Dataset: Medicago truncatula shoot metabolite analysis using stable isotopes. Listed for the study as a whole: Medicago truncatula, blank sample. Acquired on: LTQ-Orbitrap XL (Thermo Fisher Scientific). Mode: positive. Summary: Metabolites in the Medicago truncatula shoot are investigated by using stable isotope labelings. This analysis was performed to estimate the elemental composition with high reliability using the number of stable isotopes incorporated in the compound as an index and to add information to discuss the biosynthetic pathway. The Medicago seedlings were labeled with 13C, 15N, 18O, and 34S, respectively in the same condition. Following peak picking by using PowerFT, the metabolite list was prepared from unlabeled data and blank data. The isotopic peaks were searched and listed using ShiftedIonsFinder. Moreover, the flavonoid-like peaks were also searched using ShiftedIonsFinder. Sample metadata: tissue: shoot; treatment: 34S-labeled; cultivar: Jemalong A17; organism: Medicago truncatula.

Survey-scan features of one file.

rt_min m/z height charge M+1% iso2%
24.83 1267.559 6.5e5 1 60 23
24.83 1416.628 4.1e5 1 66 34
24.83 1135.517 4.0e5 1 65 25
24.83 989.459 1.3e5 - - -
24.83 1421.583 1.2e5 1 67 -
24.83 1003.475 1.0e5 - - -
24.83 457.220 9.8e4 1 25 -
24.86 913.406 4.7e5 1 44 -
24.86 525.363 4.0e5 1 27 -
24.86 191.143 3.6e5 1 16 -
24.86 502.265 3.1e5 1 26 -
24.86 209.154 2.6e5 1 14 -
24.86 421.186 2.5e5 - - -
24.86 440.249 2.2e5 - - -
24.86 476.180 1.9e5 2 63 -
24.86 935.388 1.6e5 1 52 -
24.86 930.433 1.6e5 - - -
24.86 495.154 1.4e5 - - -
24.86 495.162 1.0e5 - - -
24.86 477.103 1.0e5 - - -
24.89 535.145 3.1e5 1 27 -
24.89 455.315 2.6e5 1 23 -
24.89 990.490 2.0e5 1 43 -
24.89 955.453 1.8e5 1 55 -
24.89 540.198 1.6e5 - - -
24.89 874.367 1.4e5 2 95 -
24.89 677.353 1.3e5 1 40 -
24.89 552.171 1.2e5 - - -
24.89 823.411 1.0e5 - - -
24.92 1270.606 6.4e5 1 67 20
24.92 735.255 5.9e5 1 29 6
24.92 1275.562 2.2e5 1 71 26
24.92 139.287 2.1e5 - - -
24.92 569.280 1.9e5 - - -
24.92 611.364 1.6e5 1 29 -
24.92 139.399 1.2e5 - - -
24.92 666.780 1.1e5 - - -
24.92 586.307 9.5e4 - - -
24.92 607.332 9.5e4 1 36 -
24.96 929.474 3.8e5 1 49 13
24.96 1254.081 1.7e5 1 49 -
24.96 705.276 1.4e5 1 37 -
24.96 1319.600 1.0e5 2 175 -
24.96 663.373 9.5e4 1 38 -
25.00 1207.574 2.1e5 1 60 -
25.00 975.479 1.5e5 1 41 14
25.00 471.171 1.1e5 - - -
25.00 153.958 1.0e5 - - -
25.04 603.213 6.5e5 1 28 -
25.04 1402.648 5.2e5 1 67 30
25.04 1061.516 4.4e5 1 52 17
25.04 580.246 3.2e5 2 56 -
25.04 1138.563 3.0e5 1 67 22
25.04 867.297 2.9e5 1 42 -
25.04 542.213 2.6e5 1 28 -
25.04 1407.603 2.0e5 1 73 33
25.04 1223.568 1.6e5 1 61 -
25.04 1091.527 1.6e5 1 63 -
25.04 1143.519 1.4e5 1 55 -
25.04 455.225 1.4e5 - - -
25.04 959.484 1.4e5 1 45 -
25.04 124.616 1.2e5 - - -
25.04 441.160 1.1e5 - - -
25.04 843.437 9.6e4 - - -
25.08 727.318 1.8e5 1 39 -
25.08 709.271 1.2e5 - - -
25.11 989.459 3.5e5 1 50 -
25.11 857.417 2.6e5 1 45 -
25.15 521.259 5.4e5 1 23 -
25.15 726.297 4.7e5 1 36 -
25.15 1003.475 3.2e5 1 54 -
25.15 1289.541 2.9e5 1 61 -
25.15 708.286 2.0e5 1 41 -
25.15 503.249 1.8e5 - - -
25.15 543.241 1.4e5 - - -
25.15 180.031 1.4e5 - - -
25.15 681.277 1.3e5 1 33 -
25.15 168.523 1.3e5 - - -
25.15 323.007 1.0e5 - - -
25.15 318.028 1.0e5 - - -
25.15 105.033 9.6e4 - - -
25.19 975.516 2.0e5 1 61 19
25.19 288.084 1.9e5 - - -
25.19 311.160 1.6e5 - - -
25.22 248.080 5.4e5 2 24 -
25.22 191.143 2.8e5 - - -
25.22 1149.532 2.6e5 - - -
25.22 421.186 1.5e5 - - -
25.22 502.265 1.4e5 - - -
25.26 975.481 3.1e5 1 57 -
25.26 989.495 1.8e5 - - -
25.26 457.155 1.1e5 - - -
25.30 638.251 4.8e5 2 62 -
25.30 735.255 4.3e5 1 32 -
25.30 481.204 4.0e5 1 24 -
25.30 973.464 3.7e5 1 54 -
25.30 1275.562 3.6e5 1 72 28
25.30 139.287 3.3e5 - - -
25.30 1254.082 2.3e5 1 34 -
25.30 841.422 2.1e5 1 42 -
